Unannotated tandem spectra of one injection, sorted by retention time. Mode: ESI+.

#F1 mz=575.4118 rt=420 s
105.0716 (36), 115.0757 (37), 117.0670 (34), 136.0729 (28), 172.0637 (25),
181.0217 (24), 199.8797 (30), 203.0883 (29), 215.1106 (34), 229.1828 (31),
231.2034 (28), 237.1285 (23), 239.2362 (35), 294.1476 (22), 299.0705 (28),
299.2551 (26), 313.2773 (23), 434.2544 (26), 473.2775 (28), 488.2787 (23),
573.4261 (43), 575.4124 (1000)

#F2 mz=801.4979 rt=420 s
133.0849 (53), 140.0678 (71), 141.0696 (70), 175.0863 (74), 177.1071 (62),
179.0712 (80), 184.0720 (113), 226.1190 (84), 229.1396 (55), 249.9684 (68),
257.0441 (55), 310.8657 (61), 313.2632 (59), 321.2513 (91), 347.2174 (66),
407.1414 (61), 425.1731 (56), 686.3312 (62), 735.4691 (103), 744.4761 (64),
799.5228 (103), 801.4992 (1000)

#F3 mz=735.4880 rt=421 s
121.0960 (45), 135.0942 (44), 147.0696 (45), 163.0758 (54), 164.9302 (49),
184.0744 (59), 188.0755 (58), 190.1257 (56), 272.0876 (46), 274.8266 (46),
279.1160 (47), 291.2459 (45), 305.2419 (53), 310.1646 (55), 321.2388 (446),
322.2457 (63), 323.2614 (50), 348.2643 (54), 508.2712 (53), 521.2570 (47),
733.5060 (65), 735.4872 (1000)

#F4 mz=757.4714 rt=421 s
133.9732 (59), 135.0981 (35), 159.1246 (61), 172.1072 (33), 189.1102 (40),
208.0348 (40), 213.1081 (38), 239.1003 (44), 310.2374 (48), 311.2538 (42),
321.2459 (60), 322.2453 (104), 349.2641 (38), 363.1559 (33), 395.3250 (42),
398.3292 (38), 473.3602 (33), 564.3640 (40), 590.9767 (38), 691.4681 (57),
754.4767 (45), 757.4739 (1000)

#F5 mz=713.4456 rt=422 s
103.0436 (22), 120.9671 (17), 146.0657 (28), 150.0490 (18), 154.0878 (20),
243.1181 (16), 243.2104 (16), 255.2309 (63), 273.1606 (16), 321.2428 (22),
323.2491 (30), 373.0745 (16), 395.2187 (16), 416.1298 (21), 419.2434 (20),
437.1220 (17), 576.3557 (16), 585.2791 (20), 670.0419 (20), 671.3648 (22),
695.5123 (17), 713.4462 (1000)

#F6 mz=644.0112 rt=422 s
95.0860 (22), 129.0129 (24), 133.0865 (89), 135.0419 (24), 135.1194 (27),
145.1003 (26), 155.0850 (26), 184.8894 (37), 213.1645 (23), 223.1300 (25),
255.2316 (1000), 256.2399 (190), 270.9598 (23), 283.2569 (29), 303.2348 (49),
321.2378 (85), 347.2633 (27), 361.2360 (23), 419.1235 (23), 553.0364 (25),
555.8839 (27), 642.4980 (25)

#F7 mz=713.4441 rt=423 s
109.0985 (30), 117.0698 (33), 148.0646 (27), 161.1401 (34), 205.1541 (27),
227.1187 (33), 237.0332 (39), 280.0877 (28), 320.1783 (26), 348.2861 (25),
356.1545 (27), 382.0333 (35), 393.2025 (34), 429.2319 (29), 431.1537 (26),
468.1724 (28), 483.2258 (47), 519.2437 (29), 584.1051 (27), 658.4722 (32),
710.5031 (37), 713.4437 (1000)

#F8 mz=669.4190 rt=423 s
135.1151 (33), 152.0953 (20), 157.0033 (22), 169.0844 (21), 173.1327 (26),
220.1309 (23), 236.0801 (19), 255.2334 (53), 267.1235 (22), 321.2392 (32),
322.2417 (22), 333.9458 (21), 352.1602 (20), 356.8726 (21), 477.9743 (34),
540.0244 (32), 602.9855 (23), 611.0168 (21), 622.0351 (304), 623.0204 (54),
667.4362 (26), 669.4175 (1000)

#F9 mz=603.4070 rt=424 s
95.0489 (11), 115.9624 (14), 147.0786 (13), 150.0950 (14), 153.1268 (12),
169.1037 (10), 187.0740 (12), 191.0317 (10), 214.0568 (9), 237.1516 (11),
256.2285 (14), 280.2623 (11), 307.1035 (9), 321.2380 (53), 322.2450 (37),
329.0802 (12), 375.1862 (13), 413.1996 (10), 506.3580 (10), 590.2213 (12),
601.4265 (12), 603.4062 (1000)

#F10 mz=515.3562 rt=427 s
103.0409 (63), 132.0797 (63), 133.0659 (56), 149.0201 (103), 208.9653 (51),
223.1620 (58), 246.0879 (96), 247.1528 (61), 283.2680 (63), 284.2617 (49),
307.1114 (68), 321.2381 (202), 349.1836 (68), 372.2386 (79), 383.2560 (79),
393.0869 (59), 419.2342 (58), 421.2436 (85), 430.9289 (55), 480.0734 (63),
513.3163 (59), 515.3576 (1000)

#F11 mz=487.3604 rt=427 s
115.0734 (30), 133.0809 (28), 146.0608 (32), 151.0791 (38), 169.0518 (37),
191.1830 (33), 223.0936 (29), 233.0788 (36), 237.0897 (29), 317.1509 (33),
321.2411 (58), 325.2635 (28), 325.6895 (34), 325.9664 (33), 353.2808 (43),
395.2680 (32), 431.3469 (36), 444.2205 (32), 469.3224 (32), 485.1122 (300),
485.3336 (34), 487.3622 (1000)

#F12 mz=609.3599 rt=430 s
111.0400 (43), 142.9330 (41), 149.0553 (52), 158.1042 (41), 169.1008 (43),
169.1927 (40), 192.9537 (46), 196.8657 (43), 229.1407 (57), 244.0838 (49),
257.0908 (45), 257.2425 (40), 276.0855 (56), 279.1189 (58), 291.9763 (47),
306.0803 (46), 314.1251 (43), 346.1527 (48), 466.2319 (43), 533.3445 (47),
607.3656 (48), 609.3580 (1000)

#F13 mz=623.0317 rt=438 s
245.9366 (44), 287.9479 (47), 289.9441 (75), 311.9452 (48), 329.9564 (44),
331.9550 (125), 333.9496 (49), 351.9592 (119), 373.9629 (57), 393.9697 (256),
395.9669 (50), 413.9763 (140), 415.9728 (127), 455.9877 (203), 457.9840 (95),
475.9916 (214), 477.9892 (403), 478.9882 (45), 540.0056 (1000), 541.0078 (102),
558.0159 (349), 623.0312 (911)

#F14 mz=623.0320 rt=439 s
204.9749 (46), 289.9437 (88), 290.9257 (52), 309.9527 (48), 331.9522 (123),
333.9514 (48), 351.9607 (113), 353.9564 (48), 373.9634 (64), 393.9697 (235),
395.9651 (60), 413.9761 (193), 415.9722 (186), 455.9879 (179), 457.9860 (72),
475.9924 (280), 477.9905 (416), 478.9852 (53), 540.0056 (1000), 541.0101 (135),
558.0156 (359), 623.0322 (929)

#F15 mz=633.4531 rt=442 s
119.0811 (23), 133.0905 (47), 142.0708 (20), 167.1058 (18), 190.1615 (19),
226.1082 (22), 231.1208 (20), 242.1227 (17), 249.1229 (18), 276.0817 (19),
282.1433 (20), 307.2574 (22), 308.2624 (21), 311.1405 (18), 311.2770 (18),
320.1235 (22), 377.2613 (21), 423.1838 (25), 548.3536 (23), 630.4140 (18),
631.4423 (32), 633.4551 (1000)

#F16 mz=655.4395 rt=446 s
125.0655 (16), 131.0501 (16), 135.1145 (12), 137.1283 (16), 139.9849 (14),
151.1526 (15), 182.0946 (23), 200.0821 (18), 236.1569 (14), 265.2550 (13),
269.1386 (11), 308.2672 (22), 315.2492 (13), 345.9557 (13), 393.2017 (15),
447.2211 (13), 448.2518 (24), 482.2758 (12), 500.2332 (12), 513.3206 (13),
547.2114 (12), 655.4377 (1000)

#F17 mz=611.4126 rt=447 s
129.1114 (13), 145.1030 (20), 156.0701 (11), 160.1231 (14), 184.0578 (12),
203.0527 (11), 215.1207 (11), 219.1165 (11), 243.1206 (22), 266.1646 (12),
308.2655 (29), 331.1742 (30), 396.3565 (12), 411.7185 (11), 414.3908 (14),
423.1443 (12), 459.2482 (14), 460.2924 (11), 485.3535 (13), 609.3026 (19),
609.3861 (12), 611.4119 (1000)

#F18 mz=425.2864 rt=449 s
127.0741 (64), 133.0664 (48), 139.0271 (62), 173.0979 (71), 176.0513 (68),
179.0794 (74), 208.1366 (62), 225.9786 (61), 229.1887 (49), 235.2039 (56),
245.0891 (58), 248.1232 (76), 253.9716 (58), 275.1066 (63), 303.1357 (60),
356.9663 (82), 425.2832 (1000)

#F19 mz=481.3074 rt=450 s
95.0846 (47), 115.0734 (41), 123.1142 (45), 133.0875 (49), 149.0195 (39),
162.0590 (52), 184.9615 (46), 185.0625 (45), 186.9514 (51), 207.0631 (45),
239.2357 (51), 265.1616 (46), 282.0547 (45), 283.2630 (1000), 284.2662 (135),
333.1859 (85), 339.3002 (43), 377.3360 (41), 378.2200 (40), 421.2936 (45),
479.3309 (891), 481.3098 (335)

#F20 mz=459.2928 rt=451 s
109.0636 (96), 133.0883 (140), 149.1362 (169), 166.9489 (103), 177.1055 (88),
191.1141 (100), 196.0786 (162), 203.1065 (110), 205.1567 (101), 211.1451 (117),
217.1024 (101), 221.1336 (108), 228.0863 (90), 239.1963 (90), 239.2283 (93),
247.1037 (86), 254.0701 (103), 281.1575 (123), 283.2637 (1000), 284.2626 (267),
285.2716 (86), 459.2973 (459)

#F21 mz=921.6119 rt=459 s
97.0974 (14), 109.0297 (15), 115.0869 (16), 133.0852 (13), 170.0578 (15),
268.1458 (15), 298.2181 (15), 299.1266 (15), 309.2764 (88), 310.2882 (55),
311.2885 (39), 314.1331 (13), 335.3110 (15), 349.0107 (13), 349.1804 (20),
354.3016 (16), 477.9115 (15), 834.5626 (13), 835.5546 (13), 917.6379 (16),
917.6709 (19), 921.6105 (1000)

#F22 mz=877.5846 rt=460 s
162.9045 (7), 309.2783 (46), 310.2808 (64), 311.2914 (9), 353.3123 (6),
401.2995 (16), 789.5272 (6), 877.5844 (1000)

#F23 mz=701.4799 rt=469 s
147.0862 (10), 169.0561 (10), 201.1667 (11), 213.1106 (8), 239.1310 (9),
253.2110 (8), 259.1340 (9), 283.2619 (10), 305.1058 (8), 309.1127 (8),
309.2786 (9), 310.2808 (19), 311.2949 (26), 313.1379 (8), 415.2787 (8),
426.1148 (9), 472.2115 (10), 603.4846 (13), 622.4915 (10), 698.5124 (11),
699.4662 (12), 701.4818 (1000)

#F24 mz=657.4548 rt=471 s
113.0826 (18), 120.0817 (19), 135.0806 (14), 147.0522 (15), 178.0481 (13),
219.0788 (13), 233.0766 (23), 241.0947 (14), 279.1910 (16), 283.2623 (24),
309.2534 (16), 310.2789 (31), 311.2882 (30), 313.2542 (13), 331.1109 (14),
353.3051 (15), 379.1872 (13), 418.0986 (13), 654.4297 (16), 654.4886 (15),
655.4167 (25), 657.4516 (1000)

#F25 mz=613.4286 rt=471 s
136.0750 (5), 145.0977 (5), 149.1013 (6), 157.1003 (7), 159.1164 (5),
162.0866 (6), 286.0571 (6), 309.2715 (10), 310.2836 (11), 311.2886 (5),
312.2964 (6), 331.1749 (13), 363.1212 (5), 506.2455 (6), 613.4283 (1000)

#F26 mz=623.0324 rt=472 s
289.9438 (51), 290.9272 (38), 291.9379 (45), 311.9501 (34), 331.9510 (101),
333.9480 (41), 351.9555 (50), 373.9645 (44), 393.9700 (242), 395.9702 (38),
413.9788 (141), 415.9744 (96), 416.9597 (47), 455.9856 (191), 457.9839 (72),
475.9951 (180), 477.9884 (361), 478.9898 (49), 540.0063 (1000), 541.0095 (123),
558.0168 (279), 623.0324 (780)

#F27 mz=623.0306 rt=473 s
289.9453 (62), 290.9310 (79), 331.9587 (113), 349.9674 (62), 351.9564 (78),
353.9584 (66), 354.9449 (53), 373.9655 (50), 393.9728 (259), 395.9693 (77),
413.9771 (157), 415.9725 (173), 455.9891 (207), 457.9867 (84), 475.9948 (238),
477.9924 (465), 478.9930 (62), 540.0112 (1000), 541.0101 (171), 558.0178 (342),
559.0170 (53), 623.0369 (987)

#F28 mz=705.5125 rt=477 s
97.0976 (16), 99.0699 (15), 111.1191 (16), 129.0899 (12), 137.0990 (12),
172.1172 (13), 173.0724 (20), 261.1682 (12), 299.1738 (13), 309.2803 (34),
355.0714 (11), 357.0586 (15), 361.0204 (13), 380.7491 (13), 435.2359 (12),
445.4119 (13), 582.4490 (12), 701.3475 (12), 702.4946 (29), 702.5758 (12),
703.4877 (50), 705.5151 (1000)

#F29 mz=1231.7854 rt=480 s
112.0852 (403), 114.1003 (179), 115.0856 (228), 136.0753 (441), 159.0916 (1000),
197.1291 (507), 242.1280 (186), 270.1205 (369), 288.1340 (191), 322.1538 (394),
345.1400 (239), 349.3488 (181), 350.1458 (168), 433.1799 (176), 460.4213 (246),
463.4231 (201), 488.4238 (631), 505.4447 (799), 506.4461 (368), 601.5007 (187),
684.5442 (220), 1231.7850 (971)

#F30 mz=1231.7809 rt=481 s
112.0881 (107), 114.1065 (114), 115.0877 (159), 136.0774 (378), 140.0791 (145),
159.0930 (667), 160.0964 (135), 182.0807 (101), 197.1281 (256), 225.1768 (123),
270.1241 (249), 322.1489 (116), 345.1529 (144), 382.1818 (114), 460.4231 (154),
488.4230 (395), 505.4485 (406), 506.4507 (199), 684.5449 (163), 701.5774 (116),
702.5731 (108), 1231.7789 (1000)

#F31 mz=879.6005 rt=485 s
111.1152 (15), 133.0839 (37), 235.0552 (14), 271.1556 (13), 289.1207 (13),
291.8898 (20), 309.2814 (55), 311.2958 (92), 312.2992 (35), 313.3053 (28),
315.1031 (13), 353.2975 (13), 397.3359 (15), 411.2921 (13), 437.1875 (13),
468.3647 (14), 478.1765 (18), 495.3558 (15), 599.4488 (19), 661.9677 (15),
877.5818 (17), 879.6054 (1000)

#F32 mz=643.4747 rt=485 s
119.0536 (46), 120.0805 (25), 124.0839 (28), 126.0578 (36), 136.0774 (28),
137.0080 (27), 146.0608 (25), 180.0689 (22), 188.0406 (26), 221.1414 (30),
273.1742 (22), 309.2793 (23), 329.2030 (25), 334.2832 (23), 354.3065 (25),
361.1479 (28), 391.3039 (24), 527.4585 (27), 533.2751 (33), 640.2891 (23),
641.4230 (105), 643.4753 (1000)

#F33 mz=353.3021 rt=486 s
97.0467 (128), 113.0762 (67), 117.0740 (119), 131.0888 (63), 161.1329 (60),
176.9694 (56), 192.9836 (81), 198.1805 (64), 207.1792 (55), 207.2104 (54),
213.1014 (69), 218.1970 (59), 235.1345 (56), 263.2673 (62), 268.1334 (78),
295.0911 (70), 307.1400 (68), 331.3054 (53), 335.2273 (73), 338.3345 (66),
351.1439 (53), 353.3025 (1000)

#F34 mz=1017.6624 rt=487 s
120.0816 (807), 173.1287 (347), 174.1311 (486), 189.0997 (319), 207.1127 (731),
217.0982 (276), 231.1093 (383), 235.1056 (551), 318.1432 (1000), 319.1510 (285),
336.1600 (397), 354.1781 (390), 364.1689 (264), 389.2208 (667), 399.2024 (245),
408.3835 (255), 417.2106 (398), 418.2172 (298), 435.2245 (404), 564.2816 (402),
582.2932 (974), 583.2953 (388)

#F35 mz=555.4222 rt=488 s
110.0568 (14), 137.1311 (14), 154.0588 (13), 191.1749 (13), 195.1133 (16),
207.1177 (12), 216.9210 (21), 229.1443 (14), 230.2094 (16), 231.9374 (11),
271.0060 (10), 275.1211 (13), 293.9782 (11), 299.0721 (12), 309.2863 (22),
316.0045 (13), 346.1616 (11), 348.9742 (12), 379.1828 (14), 467.2042 (14),
553.3711 (132), 555.4221 (1000)

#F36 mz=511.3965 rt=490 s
121.1014 (29), 163.0712 (31), 166.0871 (19), 199.1135 (21), 200.1049 (21),
201.1603 (14), 215.1296 (15), 244.8412 (27), 249.1925 (19), 256.2594 (16),
265.1707 (14), 283.2567 (22), 284.2652 (13), 298.9965 (19), 319.8362 (17),
321.2525 (13), 323.1772 (15), 374.7850 (19), 413.1767 (12), 509.3446 (177),
511.3951 (1000)

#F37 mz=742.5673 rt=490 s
133.0843 (44), 311.2940 (1000), 312.2967 (154), 313.3012 (32), 739.4937 (217),
740.5082 (166)

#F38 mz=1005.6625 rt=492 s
120.0796 (698), 173.1261 (231), 183.1120 (219), 189.0979 (198), 201.1221 (394),
207.1110 (708), 217.0962 (272), 220.1349 (302), 235.1070 (288), 300.1345 (310),
318.1463 (1000), 319.1460 (272), 330.1895 (222), 336.1620 (411), 354.1805 (315),
389.2174 (498), 417.2152 (456), 465.2045 (234), 536.2836 (201), 564.2854 (252),
582.2987 (325), 583.2944 (243)

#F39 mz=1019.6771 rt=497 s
120.0806 (484), 187.1418 (395), 188.1428 (271), 207.1121 (689), 215.1390 (265),
231.1117 (250), 234.1469 (330), 235.1070 (389), 300.1357 (325), 318.1442 (1000),
336.1594 (521), 344.1976 (243), 354.1779 (282), 396.3832 (319), 403.2332 (659),
431.2282 (558), 447.2009 (282), 465.2123 (329), 550.3036 (335), 578.2941 (422),
596.3077 (761), 597.3095 (250)

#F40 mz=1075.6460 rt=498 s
120.0826 (48), 402.2010 (63), 471.2209 (88), 549.2706 (92), 550.2791 (45),
567.3668 (46), 618.2896 (94), 619.2966 (62), 668.4345 (106), 769.4947 (89),
770.4846 (46), 798.4918 (46), 807.3633 (49), 808.3574 (51), 815.4938 (94),
817.4962 (54), 882.5703 (67), 883.5701 (65), 928.5693 (201), 929.5784 (148),
1073.7010 (43), 1075.6429 (1000)

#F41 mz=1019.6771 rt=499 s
120.0793 (352), 187.1416 (255), 201.1208 (406), 207.1105 (607), 220.1317 (283),
221.1258 (280), 231.1122 (290), 235.1094 (380), 300.1364 (354), 318.1454 (1000),
336.1601 (625), 354.1806 (403), 389.2156 (308), 410.3951 (300), 417.2124 (444),
465.2141 (426), 483.2258 (262), 536.2887 (239), 554.2974 (256), 564.2815 (360),
582.2922 (547), 596.3076 (270)

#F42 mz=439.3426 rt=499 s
107.0863 (78), 137.1003 (125), 137.1369 (95), 147.1161 (131), 163.1505 (129),
165.1272 (91), 170.9954 (80), 177.1617 (68), 187.1144 (74), 189.1622 (89),
193.1545 (127), 195.1175 (89), 201.1663 (90), 204.1726 (72), 227.1417 (78),
287.2346 (84), 343.2717 (90), 379.1740 (76), 423.3398 (72), 436.3388 (74),
437.3205 (69), 439.3469 (1000)

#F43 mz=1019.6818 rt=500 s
120.0801 (506), 173.1277 (295), 176.1056 (199), 189.1027 (177), 201.1250 (181),
207.1128 (543), 231.1123 (218), 235.1068 (215), 300.1339 (354), 318.1464 (1000),
319.1484 (207), 336.1605 (360), 337.1641 (182), 354.1785 (297), 389.2190 (390),
399.2046 (334), 417.2154 (667), 536.2958 (192), 564.2820 (415), 582.2930 (641),
583.2988 (205), 626.4915 (186)

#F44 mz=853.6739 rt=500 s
115.0696 (22), 134.0993 (22), 172.1225 (22), 184.8931 (26), 193.0676 (27),
201.1484 (25), 207.1178 (31), 229.1368 (22), 235.1082 (25), 283.2670 (35),
284.2668 (54), 285.2770 (60), 303.0003 (24), 309.2874 (47), 311.2986 (109),
312.3097 (45), 336.1619 (29), 371.1237 (25), 375.0973 (23), 851.5812 (40),
851.6237 (22), 853.6813 (1000)

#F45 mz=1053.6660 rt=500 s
120.0527 (135), 120.0825 (702), 173.1334 (127), 174.1286 (131), 201.1245 (325),
207.1156 (431), 208.1106 (126), 231.1129 (243), 235.1080 (437), 292.1253 (115),
300.1297 (145), 318.1464 (1000), 319.1489 (153), 330.1795 (208), 336.1548 (504),
389.2137 (135), 417.2099 (251), 424.4155 (225), 452.4082 (218), 465.2067 (132),
564.2844 (138), 582.2923 (322)

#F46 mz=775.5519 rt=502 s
117.0924 (24), 135.1093 (26), 151.0753 (29), 152.0557 (21), 163.0656 (23),
170.1173 (21), 173.1491 (23), 184.0853 (51), 185.1182 (38), 187.1067 (25),
229.9883 (23), 243.2230 (25), 268.2755 (23), 281.0747 (24), 283.2733 (21),
312.2990 (49), 347.1723 (25), 379.2460 (26), 383.0828 (28), 599.4222 (26),
773.5111 (23), 775.5583 (1000)

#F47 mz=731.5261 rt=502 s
134.1028 (34), 141.0828 (34), 163.0778 (44), 164.0718 (41), 185.0967 (42),
189.1152 (37), 199.1228 (47), 226.1858 (38), 237.9878 (35), 281.2639 (39),
283.2465 (99), 311.2910 (54), 311.3117 (76), 312.2881 (54), 312.3114 (52),
313.0404 (44), 314.2762 (38), 330.2700 (35), 477.2071 (34), 680.4377 (35),
729.5291 (53), 731.5312 (1000)

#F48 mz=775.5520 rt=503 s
116.0435 (58), 124.0406 (40), 130.0868 (43), 134.0941 (45), 163.0741 (125),
177.1069 (58), 191.0880 (49), 223.0913 (40), 241.0343 (40), 282.2790 (56),
283.2636 (195), 285.2716 (51), 300.1619 (47), 337.2157 (47), 437.3158 (47),
459.2754 (54), 487.3458 (45), 532.3597 (47), 560.2672 (48), 599.3878 (44),
772.5225 (41), 775.5499 (1000)

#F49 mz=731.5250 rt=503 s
133.0881 (809), 137.1320 (522), 175.0537 (459), 199.1468 (440), 201.1306 (433),
215.1216 (465), 237.0267 (440), 283.2613 (452), 311.2699 (1000), 311.3114 (758),
312.2881 (592), 365.1941 (440), 393.2891 (510), 413.3009 (452), 522.4536 (478),
540.4326 (605), 568.3886 (497), 576.1769 (465), 600.4498 (440), 686.6945 (510),
729.4710 (561), 729.5344 (688)

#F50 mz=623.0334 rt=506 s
269.9301 (53), 274.9288 (57), 289.9435 (104), 329.9559 (73), 331.9535 (138),
351.9559 (103), 353.9523 (55), 391.9802 (49), 393.9671 (244), 413.9763 (143),
415.9680 (117), 416.9627 (52), 455.9810 (220), 457.9839 (79), 475.9899 (244),
477.9839 (430), 478.9832 (90), 540.0037 (1000), 540.9979 (124), 558.0110 (319),
559.0049 (60), 623.0276 (963)

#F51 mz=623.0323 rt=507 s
289.9415 (92), 290.9271 (45), 291.9413 (54), 325.3099 (55), 331.9528 (130),
333.9468 (45), 351.9595 (96), 353.9530 (45), 373.9634 (65), 393.9709 (221),
395.9646 (52), 413.9765 (131), 415.9718 (135), 455.9858 (218), 457.9809 (56),
475.9919 (243), 477.9877 (370), 478.9844 (43), 540.0056 (967), 541.0084 (120),
558.0168 (344), 623.0312 (1000)

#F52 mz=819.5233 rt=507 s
133.0882 (30), 134.1013 (8), 137.0461 (14), 141.1642 (8), 163.0762 (86),
164.0789 (14), 190.0716 (9), 207.1031 (11), 283.2662 (12), 309.2762 (91),
310.2803 (57), 311.2893 (17), 338.3325 (8), 384.7617 (8), 431.2953 (8),
477.3892 (8), 538.2535 (9), 815.5801 (9), 816.6478 (9), 817.5704 (8),
817.6305 (11), 819.5194 (1000)

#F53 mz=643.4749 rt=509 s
140.0384 (16), 149.1332 (21), 208.8778 (16), 217.0564 (19), 230.1420 (23),
256.1678 (18), 273.1986 (20), 283.2578 (59), 285.2773 (16), 303.2214 (16),
312.2996 (23), 313.0741 (16), 323.2661 (20), 326.0986 (21), 372.3261 (22),
387.2097 (21), 415.2245 (20), 569.4521 (16), 608.4742 (19), 641.4467 (19),
641.4767 (24), 643.4761 (1000)

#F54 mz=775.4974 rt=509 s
127.0854 (41), 159.1212 (31), 163.0714 (27), 179.0658 (31), 183.0922 (25),
184.0690 (69), 195.1348 (26), 215.1300 (28), 291.0066 (27), 305.1049 (25),
306.1416 (26), 309.2791 (89), 363.2818 (25), 453.7268 (34), 457.3621 (25),
499.3662 (25), 613.4235 (28), 637.5097 (28), 683.1282 (27), 717.5242 (37),
771.5261 (35), 775.4958 (1000)

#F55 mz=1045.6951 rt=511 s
120.0798 (444), 173.1272 (457), 183.1125 (281), 201.1227 (319), 207.1125 (617),
217.0968 (223), 231.1135 (298), 235.1088 (250), 300.1345 (398), 318.1456 (853),
319.1482 (262), 336.1611 (394), 354.1829 (305), 389.2186 (668), 399.2043 (252),
417.2127 (679), 436.4138 (302), 465.2122 (273), 536.2843 (294), 564.2828 (594),
582.2915 (1000), 583.2930 (273)

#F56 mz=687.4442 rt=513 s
100.0806 (19), 105.0656 (23), 107.9675 (13), 169.0518 (12), 215.1248 (12),
247.0975 (14), 278.2163 (12), 285.0073 (19), 299.0600 (22), 309.2807 (20),
311.2947 (84), 312.2976 (48), 323.1564 (12), 355.3058 (12), 393.3173 (12),
431.7037 (12), 522.0991 (14), 549.4727 (13), 551.3885 (14), 553.4118 (17),
685.4927 (22), 687.4457 (1000)

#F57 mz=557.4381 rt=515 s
120.0787 (6), 271.1523 (7), 555.4244 (178), 557.4380 (1000)

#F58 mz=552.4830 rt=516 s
133.0848 (339), 142.0849 (130), 156.8785 (146), 173.1364 (137), 178.1126 (184),
221.1289 (132), 235.1071 (144), 254.2463 (130), 282.2751 (150), 283.2630 (155),
287.0396 (161), 295.2761 (182), 311.2933 (251), 313.2835 (182), 323.2472 (148),
341.3418 (157), 383.1732 (137), 535.2689 (155), 549.4019 (193), 550.3948 (173),
550.5512 (166), 550.6267 (1000)

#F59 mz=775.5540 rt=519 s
117.0896 (40), 120.0756 (35), 136.9992 (40), 159.0981 (43), 167.0627 (37),
184.0693 (61), 199.1384 (36), 214.0492 (36), 229.1504 (52), 300.2066 (37),
309.2793 (80), 339.3215 (85), 340.3250 (75), 341.3434 (38), 365.3324 (83),
365.3971 (39), 411.3575 (36), 451.1397 (37), 472.2084 (38), 673.5096 (35),
773.5348 (432), 775.5551 (1000)

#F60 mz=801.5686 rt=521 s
127.0744 (17), 136.0597 (21), 167.0540 (15), 169.1212 (19), 182.0646 (18),
184.0701 (26), 191.1217 (15), 215.1376 (19), 220.1350 (15), 240.1375 (20),
244.1310 (18), 262.1383 (15), 283.2630 (29), 288.0667 (16), 337.3072 (16),
365.3563 (20), 366.3447 (67), 389.2059 (17), 600.3142 (16), 735.4678 (15),
799.5599 (58), 801.5688 (1000)

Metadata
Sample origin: Actinomycetes
Data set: T ISH SEVEN STRAIN MODELLING
